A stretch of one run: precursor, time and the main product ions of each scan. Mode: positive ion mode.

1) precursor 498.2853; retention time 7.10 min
196.112	7
197.118	56
198.121	9
210.127	9
211.133	100
212.137	16
483.262	2
498.285	29

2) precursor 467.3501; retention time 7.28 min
133.102	6
149.134	5
155.011	5
163.146	6
165.056	5
175.151	7
177.165	7
203.176	5
219.192	6
467.350	100

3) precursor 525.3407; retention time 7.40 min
83.088	4
95.082	4
145.083	3
166.065	4
171.062	3
216.109	3
222.156	4
374.087	3
507.409	4
525.341	100

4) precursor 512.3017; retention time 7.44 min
184.073	5
197.119	40
210.125	5
211.133	100
212.136	17
239.165	6
341.303	21
342.310	4
484.269	3
512.301	20

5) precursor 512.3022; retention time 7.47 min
98.986	7
109.103	3
155.010	15
173.021	4
184.072	4
197.120	10
211.133	15
341.305	100
342.307	21
468.356	3

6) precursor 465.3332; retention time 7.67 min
125.042	6
129.071	6
151.077	21
161.105	6
179.070	6
239.061	6
250.251	6
258.897	6
449.238	7
465.331	100

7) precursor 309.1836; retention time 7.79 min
196.112	31
197.119	100
198.122	29
211.133	92
218.869	18
236.877	10
250.106	11
264.120	11
265.131	36
266.137	13

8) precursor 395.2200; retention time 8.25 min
148.961	29
170.996	34
173.011	25
174.989	100
176.985	26
177.002	22
189.006	71
191.000	35
195.066	23
367.196	22

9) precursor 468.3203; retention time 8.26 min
152.079	4
172.048	9
173.058	4
187.036	2
213.085	4
318.248	2
319.260	24
320.267	4
449.327	2
468.321	100

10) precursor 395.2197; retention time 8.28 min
144.997	24
158.995	26
170.998	43
173.010	35
174.990	95
176.983	39
177.007	33
181.052	51
189.006	100
190.999	42

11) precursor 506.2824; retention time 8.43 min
195.103	4
196.111	7
197.119	37
198.122	5
210.127	21
211.134	100
212.135	16
496.267	13
497.266	10
503.365	6

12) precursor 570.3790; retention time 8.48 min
196.112	5
197.118	48
198.123	8
210.127	7
211.134	100
212.137	19
213.142	3
263.184	2
570.378	32

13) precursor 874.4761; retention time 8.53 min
210.127	10
211.133	100
212.137	14

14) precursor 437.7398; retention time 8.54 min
197.116	2
207.105	3
210.130	17
211.134	100
212.135	14
234.092	5
235.097	44
236.102	6
237.106	4
381.153	3

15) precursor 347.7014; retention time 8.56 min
182.097	3
183.091	3
196.111	16
197.118	100
198.124	11
210.127	7
211.132	68
212.138	11
313.173	3
328.187	2

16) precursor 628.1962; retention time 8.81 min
223.064	45
225.043	34
285.010	39
299.061	59
300.060	14
303.022	16
355.068	100
356.072	35
359.028	33
371.100	14

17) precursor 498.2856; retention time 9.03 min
133.975	3
195.105	3
197.199	3
210.126	32
211.134	100
212.135	20
237.111	3
495.294	8
496.277	8
498.288	48

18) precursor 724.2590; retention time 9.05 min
627.166	3
667.197	5
668.210	3
669.198	2
683.231	100
684.234	32
685.233	42
686.237	8
687.215	2
701.237	2

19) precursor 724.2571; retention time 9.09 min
197.118	3
212.134	3
667.210	7
668.205	3
669.202	3
683.232	100
684.239	46
685.234	55
686.242	8
687.226	4

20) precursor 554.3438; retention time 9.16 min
154.067	20
156.084	48
172.078	63
310.255	84
311.256	16
317.098	43
355.277	64
409.326	47
410.331	17
554.345	100

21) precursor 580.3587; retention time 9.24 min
154.068	29
156.084	32
172.079	80
317.099	39
336.272	90
337.275	40
381.292	57
435.340	49
436.340	14
580.359	100

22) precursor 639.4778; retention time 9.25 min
96.041	3
131.096	2
288.235	4
305.269	3
306.235	6
362.314	3
380.193	3
541.508	3
622.467	4
639.478	100

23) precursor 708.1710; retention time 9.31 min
184.074	13
287.006	16
301.060	21
356.067	19
357.066	39
358.070	15
359.031	15
361.030	22
362.022	15
708.170	100

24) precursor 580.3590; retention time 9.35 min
154.069	20
156.085	24
172.078	95
317.098	40
336.271	100
337.274	18
381.292	64
435.341	28
436.344	23
580.361	92

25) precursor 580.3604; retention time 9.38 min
156.085	35
172.079	77
317.099	37
336.272	100
337.273	34
381.292	79
382.294	20
435.340	51
436.344	20
580.360	73

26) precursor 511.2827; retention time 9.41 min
109.104	9
142.938	100
144.942	6
160.948	13
163.148	8
248.726	7
257.222	6
284.875	7
359.727	7
444.286	6

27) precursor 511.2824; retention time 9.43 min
101.062	6
123.053	6
124.089	7
142.940	100
162.927	6
169.028	7
266.283	7
300.238	7
344.150	6
424.922	6

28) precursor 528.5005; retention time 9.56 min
212.163	18
238.255	53
252.273	29
256.264	89
270.280	51
284.298	18
492.471	30
493.476	17
510.484	100
511.495	16

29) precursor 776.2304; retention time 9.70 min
223.063	35
225.041	23
299.062	50
300.062	22
355.069	100
356.069	38
357.070	21
359.029	40
371.102	35
429.089	31

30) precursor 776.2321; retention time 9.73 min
223.063	21
281.052	21
299.063	94
300.060	23
355.066	100
356.071	31
359.025	28
371.108	20
373.074	21
429.094	20

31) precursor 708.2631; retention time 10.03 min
651.208	13
667.236	100
667.733	6
668.237	51
668.737	8
669.236	56
670.245	12
685.248	8
687.258	7
708.260	6

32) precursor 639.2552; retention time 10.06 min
104.992	17
411.321	9
471.339	100
472.343	27
473.346	5
571.261	5
578.510	45
579.510	24
580.506	6
637.456	5

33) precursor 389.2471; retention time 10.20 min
203.106	6
242.026	6
331.205	10
341.193	6
347.120	8
371.196	7
387.196	7
387.231	20
387.268	20
389.247	100

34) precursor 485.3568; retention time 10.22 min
101.062	8
119.007	11
133.025	67
134.031	14
151.035	9
213.007	6
241.001	7
311.146	8
397.306	29
485.356	100

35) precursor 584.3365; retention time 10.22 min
154.068	47
172.077	51
271.094	23
310.253	84
311.265	15
347.092	21
409.324	60
410.322	16
508.341	14
584.335	100

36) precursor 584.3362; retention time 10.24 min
154.070	35
172.079	99
225.102	17
271.090	30
310.259	62
311.257	24
347.092	21
409.325	48
436.338	17
584.335	100

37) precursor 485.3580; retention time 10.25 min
119.008	68
133.024	5
137.029	5
197.116	7
313.201	5
411.317	30
412.312	5
485.354	100

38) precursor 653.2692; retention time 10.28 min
164.921	6
184.889	5
232.995	6
258.857	6
293.256	5
485.360	23
486.376	9
592.528	100
593.531	65
594.535	10

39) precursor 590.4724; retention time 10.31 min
121.103	2
169.987	2
217.160	2
315.231	2
348.251	6
515.430	3
531.473	2
576.439	2
587.552	2
590.475	100

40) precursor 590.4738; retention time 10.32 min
123.112	3
208.892	4
221.055	4
252.087	3
291.231	3
300.156	3
348.247	13
532.141	4
576.454	4
590.474	100

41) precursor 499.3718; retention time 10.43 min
80.950	5
115.072	7
133.025	81
134.025	4
151.036	8
361.294	4
411.317	31
412.318	15
412.351	8
499.369	100

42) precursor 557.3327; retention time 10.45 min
107.969	3
133.023	33
266.281	2
330.182	3
411.320	9
412.313	3
499.371	100
500.373	40
501.377	4
555.578	2

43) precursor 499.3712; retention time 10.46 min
90.979	4
109.099	5
133.024	100
133.051	5
134.025	7
163.116	4
411.320	15
412.326	5
442.793	4
499.372	94

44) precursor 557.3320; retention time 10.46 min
133.026	19
285.286	4
296.040	4
357.056	4
411.321	5
499.372	100
500.376	28
538.518	4
540.285	4
555.562	3

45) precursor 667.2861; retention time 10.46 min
133.025	26
156.953	6
280.257	6
284.811	5
411.326	7
499.374	100
500.374	25
530.200	5
606.538	5
622.025	9

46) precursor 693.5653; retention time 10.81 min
177.174	1
236.069	1
285.022	1
287.262	1
353.264	4
354.271	3
691.328	1
691.554	1
693.564	100

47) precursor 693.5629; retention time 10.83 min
95.086	1
115.036	1
146.101	1
353.264	5
354.268	1
363.289	1
376.151	1
573.421	1
578.333	1
693.564	100

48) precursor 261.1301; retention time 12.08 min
124.090	5
132.061	4
133.067	4
147.107	6
160.090	4
177.133	4
189.075	5
202.128	4
206.122	5
261.129	100

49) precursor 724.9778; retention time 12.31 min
582.017	9
602.021	7
681.958	8
683.947	20
685.950	11
701.961	100
702.966	17
703.960	40
711.956	14
713.955	6

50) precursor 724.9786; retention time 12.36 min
582.017	18
602.025	9
663.948	7
681.953	14
683.952	22
685.943	8
701.960	100
702.963	15
703.962	46
711.949	8

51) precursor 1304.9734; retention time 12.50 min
683.949	15
684.956	2
685.948	8
701.963	100
702.963	10
703.958	41
704.971	5
711.961	10
1304.970	17

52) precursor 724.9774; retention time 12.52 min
582.010	11
602.023	10
622.033	8
681.953	6
683.953	25
685.956	7
701.962	100
702.966	25
703.962	38
711.960	14

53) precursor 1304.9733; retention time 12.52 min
683.951	21
684.953	3
685.954	8
701.961	100
702.966	11
703.962	47
704.972	5
711.953	9
713.961	5
1304.969	17

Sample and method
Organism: Mus musculus
Acquired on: impact
Extract: methanol-water (1:1)
Material: caecum tissue
Method: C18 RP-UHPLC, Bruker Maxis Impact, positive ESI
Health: healthy
Project: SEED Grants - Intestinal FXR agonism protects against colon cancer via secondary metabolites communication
